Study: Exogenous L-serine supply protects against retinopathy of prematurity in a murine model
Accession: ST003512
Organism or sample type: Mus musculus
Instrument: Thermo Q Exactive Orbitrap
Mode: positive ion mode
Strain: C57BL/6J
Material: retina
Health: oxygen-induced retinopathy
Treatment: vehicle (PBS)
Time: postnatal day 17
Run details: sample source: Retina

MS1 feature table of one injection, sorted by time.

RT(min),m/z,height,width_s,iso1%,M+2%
15.64,198.9874,2.4e4,17,-,-
15.64,184.0600,2.4e4,9,-,-
15.64,200.1750,2.3e4,57,-,-
15.64,372.1494,2.2e4,17,-,-
15.67,224.0941,2.2e5,459,-,-
15.67,84.0448,2.2e5,10,-,-
15.67,130.0497,1.9e5,11,-,-
15.67,223.0445,1.6e5,201,5,-
15.67,189.1227,1.1e5,26,10,-
15.67,166.0494,9.1e4,9,-,-
15.67,176.0337,8.5e4,9,-,-
15.67,710.2177,7.8e4,25,-,-
15.67,425.1388,7.5e4,9,14,-
15.67,138.0182,7.1e4,9,-,-
15.67,660.1709,6.3e4,6,25,-
15.67,284.2938,5.7e4,302,-,-
15.67,222.0389,5.6e4,9,-,-
15.67,422.0346,5.5e4,11,-,-
15.67,400.0527,5.2e4,10,-,-
15.67,102.0552,4.5e4,18,-,-
15.67,156.0286,4.4e4,9,-,-
15.67,152.0337,4.1e4,9,-,-
15.67,160.0752,4.0e4,19,-,-
15.67,268.0442,3.9e4,9,-,-
15.67,291.0706,3.9e4,46,-,-
15.67,681.1005,3.8e4,9,-,-
15.67,118.0651,3.0e4,15,-,-
15.67,174.0391,3.0e4,9,-,-
15.67,172.0963,2.9e4,26,-,-
15.67,441.1337,2.6e4,6,-,-
15.67,190.0567,2.5e4,47,-,-
15.67,687.1093,2.5e4,10,-,-
15.67,257.2659,2.3e4,217,-,-
15.70,276.1544,1.9e5,10,11,-
15.70,190.1066,7.3e4,282,-,-
15.70,343.9415,5.5e4,10,-,-
15.72,366.0395,6.8e4,15,-,-
15.79,828.0854,5.4e4,29,-,-
15.79,621.3162,4.1e4,29,-,-
15.83,206.0546,2.5e4,51,-,-
